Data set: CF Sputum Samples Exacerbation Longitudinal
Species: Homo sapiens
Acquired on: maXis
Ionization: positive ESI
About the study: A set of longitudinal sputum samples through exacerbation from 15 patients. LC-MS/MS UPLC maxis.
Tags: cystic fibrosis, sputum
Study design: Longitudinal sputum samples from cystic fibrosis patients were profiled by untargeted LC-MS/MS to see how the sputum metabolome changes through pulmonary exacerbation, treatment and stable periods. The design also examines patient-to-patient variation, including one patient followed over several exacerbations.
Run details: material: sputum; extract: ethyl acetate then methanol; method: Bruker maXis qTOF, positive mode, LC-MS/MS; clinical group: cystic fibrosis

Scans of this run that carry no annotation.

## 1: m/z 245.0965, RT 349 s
# peak_mz RA
107.0862 1.00
156.0459 0.82
135.0828 0.77
98.9766 0.59
169.0507 0.49
203.9193 0.40
94.9803 0.38
221.9319 0.37
200.9472 0.32
119.0876 0.32
212.9207 0.29
142.0331 0.28
105.0277 0.27
230.9324 0.27

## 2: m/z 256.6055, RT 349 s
# peak_mz RA
135.0825 1.00
107.0879 0.83
252.9517 0.57
236.9561 0.53
216.9313 0.46
185.0130 0.40
234.9371 0.35
158.9265 0.27
182.9336 0.26
194.9119 0.26
248.9202 0.24
197.0150 0.24
235.9469 0.24
169.0578 0.23

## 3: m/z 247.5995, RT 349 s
# peak_mz RA
135.0830 1.00
107.0855 0.53
136.0816 0.34
140.9875 0.34
98.9794 0.25
169.0486 0.24
110.9765 0.22
108.0928 0.22
150.0533 0.17
129.0409 0.16
164.9272 0.16
96.0222 0.15
161.0677 0.14
136.9922 0.14

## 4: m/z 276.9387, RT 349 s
# peak_mz RA
234.9572 1.00
198.9363 0.64
194.9095 0.61
221.9348 0.61
162.9473 0.53
169.0471 0.52
252.9144 0.50
123.0399 0.48
210.0225 0.47
212.9427 0.47
237.1008 0.41
119.0919 0.41
127.9783 0.41
134.9411 0.41

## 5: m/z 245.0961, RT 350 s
# peak_mz RA
107.0886 1.00
158.9957 0.99
136.9305 0.91
143.9966 0.84
212.9224 0.81
135.0809 0.80
162.9574 0.77
230.9310 0.73
142.0478 0.72
186.8992 0.69
191.0447 0.69
194.9255 0.68
221.9321 0.67
98.9731 0.61

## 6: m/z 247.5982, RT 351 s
# peak_mz RA
135.0820 1.00
140.9863 0.43
169.0512 0.37
123.0391 0.34
107.0870 0.33
110.9762 0.32
98.9778 0.28
201.9480 0.27
143.0056 0.26
128.0436 0.24
142.0469 0.23
172.9534 0.20
189.8875 0.20
136.0864 0.20

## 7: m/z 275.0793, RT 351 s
# peak_mz RA
134.9426 1.00
169.0558 0.84
158.9273 0.72
134.0303 0.64
156.0490 0.61
232.9278 0.59
135.0828 0.54
194.9477 0.46
98.9782 0.43
238.8815 0.42
159.0032 0.42
252.9302 0.41
99.9878 0.41
128.0278 0.41

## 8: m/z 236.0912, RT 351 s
# peak_mz RA
107.0879 1.00
135.0821 0.62
194.9394 0.55
98.9770 0.35
231.9524 0.31
155.0083 0.27
173.9074 0.27
200.9396 0.26
133.0299 0.26
191.9438 0.24
170.9231 0.24
186.9345 0.24
174.9667 0.23
133.0643 0.23

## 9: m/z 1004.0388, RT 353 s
# peak_mz RA
944.0114 1.00
968.9484 0.61
274.0965 0.60
769.3081 0.59
140.1467 0.56
850.3036 0.50
184.0748 0.45
764.6508 0.45
900.6338 0.44
819.5679 0.41
827.6840 0.40
888.8350 0.40
577.3273 0.39
229.1519 0.38

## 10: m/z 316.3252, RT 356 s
# peak_mz RA
231.9319 1.00
134.9419 0.79
278.8997 0.61
233.1064 0.59
211.9825 0.50
101.9504 0.47
277.2488 0.47
109.1049 0.46
230.8965 0.43
194.9172 0.43
266.8989 0.41
286.8949 0.41
305.8877 0.40
278.9481 0.40

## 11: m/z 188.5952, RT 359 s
# peak_mz RA
149.1225 1.00
118.9688 0.61
152.9561 0.46
153.9734 0.43
100.9901 0.36
114.9200 0.36
166.0614 0.36
116.9321 0.31
134.9396 0.31
128.9618 0.30
146.9970 0.30
140.1302 0.28
157.0194 0.27
103.9576 0.25

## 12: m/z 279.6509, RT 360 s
# peak_mz RA
125.0015 1.00
240.1036 0.97
184.0763 0.78
240.9418 0.59
195.9131 0.58
232.0562 0.58
259.9662 0.58
220.2502 0.57
181.0252 0.56
193.9431 0.55
191.0726 0.54
196.9173 0.53
192.9612 0.51
203.9127 0.51

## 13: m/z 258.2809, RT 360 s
# peak_mz RA
236.9510 1.00
136.9338 0.76
216.9781 0.62
118.9204 0.60
258.2845 0.59
256.3052 0.57
198.9219 0.55
191.9417 0.54
200.9297 0.53
212.9199 0.52
218.9389 0.52
192.9615 0.51
252.9555 0.50
246.9929 0.47

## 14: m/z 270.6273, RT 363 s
# peak_mz RA
210.9724 1.00
192.9605 0.98
246.9084 0.81
136.9311 0.67
187.0271 0.62
143.9679 0.51
204.9257 0.51
144.9654 0.49
134.0395 0.47
193.0019 0.45
228.9809 0.45
134.0188 0.44
219.9137 0.44
223.1453 0.44

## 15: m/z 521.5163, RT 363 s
# peak_mz RA
184.0746 1.00
481.2414 0.90
507.5041 0.37
447.8092 0.30
463.2188 0.30
481.3791 0.26
150.9665 0.24
442.4964 0.24
453.4576 0.24
498.4921 0.24
321.9872 0.24
444.8073 0.23
451.4986 0.23
499.5238 0.23

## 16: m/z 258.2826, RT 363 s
# peak_mz RA
236.9493 1.00
218.9447 0.67
158.9283 0.66
252.9571 0.56
234.9434 0.51
198.9179 0.48
216.9253 0.48
219.9386 0.47
254.9643 0.45
248.9453 0.43
147.9108 0.40
208.9321 0.40
234.9819 0.40
172.9717 0.39

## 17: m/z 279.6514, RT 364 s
# peak_mz RA
184.0744 1.00
112.9916 0.78
259.9575 0.53
240.1036 0.49
183.9372 0.39
180.0549 0.37
224.0143 0.35
104.1099 0.33
223.9160 0.33
130.0262 0.32
100.9961 0.31
210.9793 0.29
124.0442 0.29
211.9883 0.28

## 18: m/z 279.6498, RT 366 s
# peak_mz RA
184.0742 1.00
240.1042 0.49
112.9902 0.45
136.9316 0.41
181.0310 0.37
180.9399 0.37
222.0302 0.36
213.1054 0.36
228.9846 0.36
275.9084 0.33
210.9667 0.32
192.9604 0.31
118.9204 0.31
239.9377 0.31

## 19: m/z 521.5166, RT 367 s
# peak_mz RA
104.1088 1.00
442.4887 0.95
184.0730 0.87
508.0045 0.82
499.0124 0.62
334.3600 0.60
452.4962 0.55
463.2274 0.55
481.2394 0.52
409.8492 0.52
498.5003 0.51
514.4997 0.51
391.0252 0.48
452.0052 0.48

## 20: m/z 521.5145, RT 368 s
# peak_mz RA
395.4849 1.00
184.0785 0.90
507.5265 0.68
494.8112 0.61
480.4897 0.50
481.2089 0.50
484.9093 0.50
451.5037 0.49
454.7851 0.49
498.4866 0.48
424.4803 0.47
485.7862 0.46
104.1111 0.45
185.0816 0.45

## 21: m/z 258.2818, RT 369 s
# peak_mz RA
236.9544 1.00
200.9269 0.85
191.9444 0.65
218.9346 0.56
234.9375 0.53
254.9599 0.52
212.9195 0.51
186.9100 0.40
185.9101 0.36
135.9448 0.35
194.9088 0.34
198.9388 0.34
216.9309 0.33
134.9465 0.32

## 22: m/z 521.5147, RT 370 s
# peak_mz RA
339.2953 1.00
146.9865 0.65
451.4940 0.64
518.3381 0.52
519.3357 0.52
460.2524 0.43
498.5011 0.42
459.2471 0.41
507.5159 0.38
491.4921 0.35
507.9967 0.32
184.0750 0.31
388.3537 0.30
424.9866 0.30

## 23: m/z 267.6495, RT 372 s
# peak_mz RA
136.9329 1.00
210.9695 0.66
192.9622 0.59
228.9849 0.35
195.9131 0.30
184.0767 0.29
164.9374 0.27
162.9498 0.26
265.0132 0.23
202.9193 0.23
242.1067 0.23
226.0264 0.22
230.9407 0.22
130.0296 0.21

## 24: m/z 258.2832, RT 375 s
# peak_mz RA
136.9327 1.00
236.9515 0.87
234.9462 0.75
118.9190 0.75
200.9279 0.36
237.9433 0.34
254.9565 0.34
252.9572 0.31
181.9882 0.25
216.9340 0.25
224.9028 0.22
120.1061 0.22
168.0498 0.22
250.9653 0.20

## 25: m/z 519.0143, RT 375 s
# peak_mz RA
424.4848 1.00
459.2558 0.53
429.2971 0.47
462.5508 0.41
171.0975 0.39
442.4807 0.39
437.8295 0.39
177.1691 0.38
339.9878 0.37
104.1086 0.36
425.1220 0.35
452.8603 0.35
409.9056 0.34
420.8692 0.34

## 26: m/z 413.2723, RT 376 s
# peak_mz RA
352.8778 1.00
332.8696 0.94
370.8921 0.78
337.3873 0.52
279.8962 0.46
163.0159 0.44
275.0825 0.43
326.0029 0.43
123.1194 0.42
316.8598 0.40
278.9015 0.38
310.9199 0.37
321.2270 0.37
390.8914 0.36

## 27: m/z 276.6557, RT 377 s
# peak_mz RA
184.0751 1.00
134.9419 0.70
248.9547 0.58
210.9493 0.49
181.9882 0.47
212.0144 0.47
113.9959 0.45
197.9043 0.44
198.9577 0.44
213.9254 0.44
246.9929 0.43
166.0870 0.42
104.1110 0.42
231.9289 0.41

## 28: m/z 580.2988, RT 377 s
# peak_mz RA
104.1081 1.00
534.2874 0.43
116.0771 0.33
275.1023 0.31
463.5230 0.31
255.1348 0.29
331.3935 0.29
421.1510 0.29
448.8458 0.29
518.3258 0.29
483.7531 0.28
378.1229 0.28
441.9116 0.27
520.8072 0.27

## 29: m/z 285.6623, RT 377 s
# peak_mz RA
104.1119 1.00
210.9730 1.00
198.9308 0.51
222.0159 0.50
232.9681 0.50
269.9312 0.48
131.0039 0.47
173.0869 0.47
184.0786 0.47
139.0345 0.47
163.0210 0.45
172.9520 0.45
274.0240 0.44
183.0071 0.43

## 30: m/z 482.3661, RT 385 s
# peak_mz RA
104.1094 1.00
184.0748 0.45
313.2805 0.21
125.0022 0.18
339.2920 0.14
482.3609 0.09
340.3011 0.09
353.1996 0.08
105.1148 0.07
406.1710 0.07
103.0808 0.07
224.9118 0.07
147.0504 0.07
106.1156 0.07

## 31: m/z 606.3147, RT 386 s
# peak_mz RA
104.1092 1.00
504.2774 0.35
501.2398 0.23
561.3151 0.19
300.0611 0.18
475.2173 0.17
560.3080 0.16
603.4194 0.16
523.0032 0.15
405.1929 0.14
323.0201 0.14
241.0983 0.14
419.8124 0.14
339.2259 0.13

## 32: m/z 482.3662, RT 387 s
# peak_mz RA
104.1083 1.00
184.0743 0.79
313.2791 0.23
482.3672 0.20
480.3460 0.16
125.0015 0.16
420.8447 0.14
240.0976 0.14
380.3592 0.12
339.2891 0.10
173.0214 0.10
155.1818 0.10
185.0818 0.09
340.2833 0.09

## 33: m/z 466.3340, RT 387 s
# peak_mz RA
292.2994 1.00
142.0307 0.80
109.1008 0.67
308.9269 0.50
155.0121 0.48
297.2924 0.43
381.1553 0.43
410.8289 0.42
419.1671 0.41
317.3437 0.40
418.3376 0.40
366.8804 0.39
232.9332 0.39
249.1463 0.39

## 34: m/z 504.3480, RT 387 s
# peak_mz RA
445.2698 1.00
365.3116 0.86
443.2589 0.66
459.2541 0.61
293.0015 0.58
104.1106 0.57
446.2691 0.50
316.1536 0.47
339.2836 0.47
371.2888 0.44
417.9062 0.42
459.1373 0.42
406.8691 0.42
251.1356 0.40

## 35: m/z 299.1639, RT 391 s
# peak_mz RA
194.9078 1.00
232.9362 0.68
186.9291 0.65
127.0502 0.50
231.9259 0.48
185.8911 0.46
193.9570 0.44
194.9783 0.42
202.9845 0.42
214.9242 0.42
125.0036 0.40
158.9268 0.40
176.9678 0.40
236.8986 0.37

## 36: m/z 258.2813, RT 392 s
# peak_mz RA
198.9208 1.00
236.9510 0.94
234.9459 0.78
200.9284 0.73
254.9574 0.73
235.9418 0.68
218.9355 0.52
124.9769 0.42
173.1759 0.42
222.9521 0.38
155.9240 0.36
250.8739 0.36
167.0271 0.35
196.9201 0.34

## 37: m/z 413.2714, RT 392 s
# peak_mz RA
370.8885 1.00
350.8891 0.76
371.1610 0.64
292.9151 0.58
391.8718 0.53
317.1523 0.46
278.9713 0.43
184.0776 0.41
314.8649 0.41
347.1367 0.41
370.7981 0.41
171.0038 0.39
384.8944 0.39
169.0031 0.39

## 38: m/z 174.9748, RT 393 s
# peak_mz RA
174.9742 1.00
156.9648 0.76
133.9888 0.71
127.0614 0.65
136.9561 0.65
138.9517 0.63
140.9583 0.57
143.9942 0.55
97.9592 0.55
115.0523 0.52
129.9831 0.49
108.9927 0.46
157.0019 0.45
134.9442 0.42

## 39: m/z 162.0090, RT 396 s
# peak_mz RA
135.1029 1.00
146.0834 0.88
104.0173 0.76
107.0731 0.76
124.9747 0.70
100.9521 0.66
142.9926 0.61
146.0902 0.58
134.0996 0.54
134.9455 0.53
108.0825 0.51
131.0016 0.51
155.9886 0.50
156.9744 0.50

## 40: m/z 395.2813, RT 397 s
# peak_mz RA
322.8770 1.00
395.2856 0.95
176.0160 0.89
344.8808 0.88
130.1034 0.87
293.8674 0.81
299.9095 0.80
331.2216 0.78
337.8920 0.78
356.8971 0.77
357.8866 0.76
211.0910 0.73
276.8977 0.70
270.9753 0.64

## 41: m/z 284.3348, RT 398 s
# peak_mz RA
284.3341 1.00
206.8790 0.25
251.9153 0.25
251.9689 0.23
275.8852 0.22
176.8963 0.22
195.9132 0.20
141.0647 0.20
205.8955 0.19
252.9745 0.19
260.9210 0.19
158.9480 0.19
208.9452 0.18
280.9393 0.18

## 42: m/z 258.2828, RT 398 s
# peak_mz RA
236.9496 1.00
200.9273 0.88
198.9336 0.86
223.9398 0.39
254.9594 0.39
218.9392 0.38
170.9725 0.34
217.0485 0.33
116.9278 0.33
136.9375 0.32
145.9207 0.31
230.8542 0.31
214.9163 0.30
163.0337 0.29

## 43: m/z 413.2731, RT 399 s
# peak_mz RA
301.1454 1.00
371.8838 0.91
413.2765 0.91
370.8841 0.84
390.8964 0.77
350.8732 0.62
339.1040 0.58
351.4065 0.57
352.8659 0.54
104.1078 0.52
300.9098 0.52
372.8811 0.51
393.7888 0.50
404.0240 0.49

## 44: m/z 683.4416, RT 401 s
# peak_mz RA
683.4406 1.00
392.8968 0.20
464.9080 0.20
334.8442 0.17
581.8024 0.17
639.2926 0.17
486.2426 0.16
235.1467 0.15
523.8046 0.15
550.7846 0.15
589.0204 0.15
396.3601 0.13
158.9656 0.12
277.1229 0.12

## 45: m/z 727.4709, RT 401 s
# peak_mz RA
727.4725 1.00
197.0821 0.23
596.2392 0.14
339.2818 0.13
588.7644 0.13
232.2139 0.12
694.7347 0.12
203.1858 0.11
528.7994 0.11
630.7714 0.11
555.7889 0.11
567.9408 0.11
673.9726 0.11
560.7781 0.11

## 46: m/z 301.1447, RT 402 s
# peak_mz RA
230.9293 1.00
224.8969 0.66
269.9181 0.64
223.0413 0.57
258.9061 0.57
118.9204 0.54
194.9096 0.54
212.9198 0.53
182.9345 0.48
280.9427 0.48
154.9539 0.46
174.1358 0.46
234.9392 0.46
248.9422 0.45

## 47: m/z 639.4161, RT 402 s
# peak_mz RA
639.4164 1.00
521.0889 0.13
328.8767 0.11
486.8044 0.10
492.7901 0.10
291.2327 0.10
360.3380 0.09
482.8780 0.09
617.1899 0.09
468.8082 0.09
214.9163 0.09
367.8569 0.09
153.0201 0.09
458.3359 0.09

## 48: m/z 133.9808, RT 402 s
# peak_mz RA
121.0883 1.00
106.0665 0.52
116.9340 0.51
120.0821 0.35
115.9721 0.19

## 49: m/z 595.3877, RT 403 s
# peak_mz RA
595.3901 1.00
146.9877 0.13
507.8539 0.13
382.2129 0.11
279.1342 0.10
327.0062 0.10
506.8408 0.10
593.1331 0.10
121.1050 0.10
318.0141 0.10
468.7522 0.10
591.9268 0.09
379.8548 0.09
430.7829 0.09

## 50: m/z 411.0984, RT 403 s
# peak_mz RA
256.8858 1.00
368.8887 0.63
360.7574 0.58
318.8646 0.55
332.8769 0.54
243.8657 0.49
312.3047 0.49
333.8762 0.46
252.1522 0.44
292.9095 0.43
163.0159 0.42
299.9026 0.42
351.8656 0.42
295.1926 0.40

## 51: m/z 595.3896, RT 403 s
# peak_mz RA
595.3886 1.00
508.1948 0.06
510.9487 0.06
438.9296 0.06
486.9713 0.06
147.9883 0.06
536.2993 0.06
360.9011 0.06
388.9109 0.05
534.7702 0.05
537.8213 0.05
199.1803 0.05
132.1087 0.05
506.2450 0.05

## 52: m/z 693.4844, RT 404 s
# peak_mz RA
693.4805 1.00
301.1442 0.19
569.2838 0.16
566.7604 0.13
348.8779 0.12
632.0466 0.12
640.7170 0.12
287.2793 0.12
585.8947 0.11
573.2426 0.11
584.0800 0.11
626.7442 0.11
626.7094 0.10
435.1974 0.10

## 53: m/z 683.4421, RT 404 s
# peak_mz RA
683.4406 1.00
104.1099 0.37
136.0771 0.33
397.4504 0.33
550.4857 0.25
571.8651 0.24
448.5297 0.24
522.7575 0.22
504.8489 0.22
561.7258 0.21
256.2581 0.21
546.7858 0.20
538.7863 0.19
591.3314 0.18

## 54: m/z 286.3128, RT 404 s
# peak_mz RA
262.9308 1.00
251.9121 0.87
252.9513 0.82
215.0243 0.60
215.8889 0.60
244.9204 0.58
233.9671 0.56
158.9631 0.52
176.9784 0.52
210.9118 0.49
224.8961 0.48
189.0466 0.48
235.9377 0.48
96.0208 0.47

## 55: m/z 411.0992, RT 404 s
# peak_mz RA
316.8556 1.00
370.8884 0.83
335.8538 0.71
332.8697 0.68
307.8959 0.61
227.0269 0.57
315.8918 0.57
264.8901 0.56
360.0283 0.56
372.8820 0.52
184.0710 0.51
352.8740 0.48
317.8580 0.48
339.1773 0.48

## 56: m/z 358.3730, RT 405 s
# peak_mz RA
358.3724 1.00
340.3594 0.25
102.0943 0.17
106.0852 0.16
223.9160 0.08
258.9573 0.08
118.9217 0.08
341.2476 0.08
300.8684 0.07
329.8807 0.07
266.9477 0.07
355.9427 0.07
264.8739 0.06
276.8778 0.06

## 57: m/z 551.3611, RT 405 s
# peak_mz RA
551.3620 1.00
442.3134 0.09
451.5246 0.09
205.0311 0.07
394.4447 0.07
421.3389 0.07
489.0948 0.07
493.9793 0.06
442.4976 0.06
395.4873 0.06
439.7472 0.06
461.2762 0.06
477.1486 0.06
208.0029 0.06

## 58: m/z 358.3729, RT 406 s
# peak_mz RA
358.3722 1.00
340.3630 0.28
341.3664 0.20
102.0919 0.16
264.9193 0.10
106.0881 0.09
239.9409 0.09
269.9116 0.09
326.0963 0.09
214.9169 0.09
342.3993 0.09
282.9075 0.09
292.9061 0.08
103.0910 0.08

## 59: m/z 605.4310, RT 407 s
# peak_mz RA
605.4283 1.00
250.1117 0.10
413.2770 0.10
507.0693 0.08
103.0404 0.08
343.1989 0.08
429.2848 0.08
371.1393 0.07
516.7910 0.07
286.0494 0.07
459.8497 0.07
537.0185 0.07
248.9485 0.06
330.1447 0.06

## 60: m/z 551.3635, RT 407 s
# peak_mz RA
551.3624 1.00
115.9657 0.12
428.3905 0.07
349.8339 0.07
408.7661 0.06
419.3355 0.06
337.8847 0.06
451.4892 0.06
548.8387 0.05
394.8163 0.05
309.1649 0.05
461.2698 0.05
465.7323 0.05
424.4871 0.05
